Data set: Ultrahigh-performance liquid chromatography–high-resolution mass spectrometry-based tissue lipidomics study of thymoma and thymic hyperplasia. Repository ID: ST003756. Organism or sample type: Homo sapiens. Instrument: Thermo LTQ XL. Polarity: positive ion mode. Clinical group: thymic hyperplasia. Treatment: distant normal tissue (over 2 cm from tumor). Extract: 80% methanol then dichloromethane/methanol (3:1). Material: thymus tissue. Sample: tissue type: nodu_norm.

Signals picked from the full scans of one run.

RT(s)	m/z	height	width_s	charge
698	763.637	8.5e3	16	-
698	228.149	4.4e3	20	-
699	759.567	4.4e3	16	-
700	611.606	5.2e3	14	1
700	762.680	3.8e3	17	-
701	762.634	2.5e4	18	-
701	762.564	1.1e4	16	1
701	829.596	1.1e4	18	1
701	196.816	7.8e3	8	-
701	784.581	6.3e3	14	-
701	878.566	4.0e3	10	-
702	974.798	1.3e4	30	-
702	946.766	9.6e3	21	-
702	690.601	5.8e3	18	-
702	781.616	5.4e3	16	1
702	976.805	3.8e3	31	-
703	864.643	9.4e3	24	-
703	762.538	5.4e3	14	1
703	761.663	4.3e3	9	-
703	897.586	3.8e3	14	-
703	762.508	3.6e3	11	-
705	759.604	1.0e4	15	1
705	975.801	8.3e3	26	-
705	662.570	6.4e3	18	1
705	788.501	6.0e3	6	1
705	760.604	5.6e3	11	-
705	811.629	4.3e3	7	-
705	811.610	3.6e3	6	-
706	762.580	2.0e4	10	-
706	759.667	1.4e4	10	1
706	811.644	8.7e3	7	-
706	760.668	7.4e3	15	-
706	762.655	7.3e3	16	-
706	758.568	7.1e3	31	-
706	759.676	6.9e3	17	-
706	865.646	6.9e3	15	-
706	788.756	4.4e3	5	-
707	762.644	1.3e4	23	-
707	788.815	4.7e3	17	-
707	759.585	4.6e3	19	-
707	811.708	4.5e3	17	-
708	788.928	3.9e3	11	2
709	788.586	5.1e4	13	1
709	196.815	9.9e3	13	-
709	198.693	6.8e3	10	-
709	788.475	6.7e3	16	-
709	788.447	6.4e3	13	3
709	811.629	4.9e3	16	1
710	796.599	8.9e3	12	-
710	947.770	5.9e3	29	-
710	197.407	5.2e3	21	-
710	812.627	5.2e3	15	-
710	794.769	4.4e3	32	-
710	789.793	3.9e3	10	-
711	810.594	2.7e4	18	1
711	789.579	1.9e4	11	1
711	904.581	1.7e4	20	-
711	197.156	1.1e4	22	2
711	788.377	5.2e3	15	2
712	789.646	2.9e4	16	1
712	273.493	7.0e3	14	-
712	876.586	5.7e3	21	-
712	972.568	5.4e3	19	1
712	788.939	5.2e3	6	2
712	881.627	4.7e3	24	1
712	785.610	4.7e3	20	-
713	838.628	2.6e4	17	1
713	788.545	2.0e4	22	1
713	788.495	8.9e3	11	1
713	788.393	5.4e3	9	3
713	788.421	5.0e3	14	3
713	789.735	4.6e3	16	1
714	788.696	1.4e4	9	-
714	788.513	9.8e3	15	-
714	944.575	4.2e3	19	-
715	788.568	2.0e4	20	-
715	792.623	1.2e4	22	-
715	788.715	9.9e3	17	1
715	785.617	9.3e3	13	-
715	198.695	7.1e3	23	-
715	905.585	6.9e3	21	-
715	794.784	4.7e3	30	-
715	788.854	4.3e3	20	-
716	198.697	5.4e3	11	-
716	158.117	4.2e3	15	-
717	637.622	1.3e4	16	1
717	593.567	1.0e4	15	1
717	972.781	5.2e3	46	-
717	429.111	4.7e3	13	-
717	788.365	4.4e3	14	2
717	811.632	4.0e3	11	-
718	196.819	1.0e4	8	-
718	856.615	6.9e3	23	-
718	734.604	6.3e3	20	1
718	786.685	5.6e3	22	-
718	788.468	4.1e3	6	3
718	789.744	3.6e3	20	-
719	807.630	6.7e3	19	-
719	786.617	6.5e3	15	-
719	787.601	5.1e3	14	-
720	592.564	2.7e4	16	-
720	789.660	9.9e3	10	-
720	788.518	5.5e3	15	-
720	112.075	3.8e3	8	-
721	789.596	2.1e4	7	1
721	198.701	4.6e3	7	-
721	785.710	4.1e3	5	1
722	785.680	1.3e4	21	-
722	855.612	1.3e4	20	-
722	808.634	3.8e3	23	-
723	798.632	6.7e3	21	-
723	786.597	6.7e3	17	-
723	198.699	4.7e3	19	-
724	196.815	7.0e3	12	-
724	731.576	6.3e3	19	-
724	788.536	6.1e3	9	-
724	785.595	3.9e3	21	-
724	785.722	3.7e3	20	1
725	786.605	9.0e3	13	-
725	785.700	4.0e3	7	-
726	644.595	5.5e3	15	-
727	730.572	1.7e4	18	-
727	578.584	1.3e4	14	-
728	666.616	4.3e3	18	-
731	579.588	4.8e3	16	-
732	102.128	3.8e3	12	-
734	196.820	5.3e3	7	-
736	111.091	5.9e4	8	-
737	196.821	5.6e3	18	-
739	194.117	4.4e3	48	-
741	145.169	6.4e4	32	-
742	646.611	3.8e4	18	1
742	840.644	8.3e3	31	1
742	196.819	5.6e3	7	-
745	156.149	8.4e3	21	-
747	132.138	4.2e3	40	-
753	118.086	7.1e4	8	-
754	720.551	4.9e3	22	1
759	132.101	5.9e4	15	-
759	772.583	3.0e4	42	1
759	196.820	6.2e3	8	-
761	606.533	3.8e3	8	-
762	643.632	8.9e3	25	-
762	150.112	7.7e3	39	-
763	791.624	2.0e4	15	1
763	768.548	1.8e4	19	-
764	637.633	2.1e4	18	-
764	598.575	1.4e4	27	1
764	796.582	1.3e4	18	1
764	592.575	1.0e4	20	-
764	862.535	8.1e3	22	1
764	605.518	8.0e3	12	1
764	950.509	7.8e3	21	-
764	196.822	6.3e3	10	-
764	747.539	5.8e3	13	-
764	834.540	5.1e3	15	1
764	198.700	4.3e3	20	-
764	884.517	4.0e3	21	-
765	644.636	4.2e3	24	-
766	746.508	5.3e3	15	-
766	746.518	5.1e3	24	-
767	769.552	6.9e3	20	-
767	756.631	5.1e3	16	1
767	593.578	3.8e3	19	-
768	638.636	7.4e3	23	-
770	746.533	7.5e3	9	-
770	605.525	6.6e3	13	-
770	951.512	3.8e3	21	-
773	198.693	4.5e3	10	-
774	460.267	9.8e3	127	1
776	159.149	8.1e3	60	-
776	605.509	5.6e3	11	-
776	122.096	5.5e3	65	-
777	652.585	4.4e3	20	-
778	111.091	6.5e4	6	-
778	812.614	7.4e3	19	1
778	109.075	6.0e3	13	-
778	824.649	4.4e3	18	-
781	267.982	1.2e4	141	-
781	804.644	7.4e3	21	1
782	145.169	7.0e4	43	-
783	196.816	5.0e3	3	-
784	761.650	1.5e4	22	1
784	680.579	4.1e3	18	-
785	132.101	6.5e4	73	-
788	111.091	6.6e4	5	-
788	186.043	1.0e4	96	-
788	196.819	5.1e3	13	-
789	294.981	4.6e3	75	-
790	125.107	2.1e4	136	-
790	114.091	1.4e4	143	-
790	168.123	6.7e3	83	-
791	100.111	2.2e4	129	-
792	141.138	1.6e4	133	-
792	195.122	1.1e4	137	-
792	139.050	4.2e3	42	-
793	265.008	8.3e3	127	-
793	196.821	4.4e3	5	-
795	143.154	1.7e4	105	-
796	111.091	6.5e4	16	-
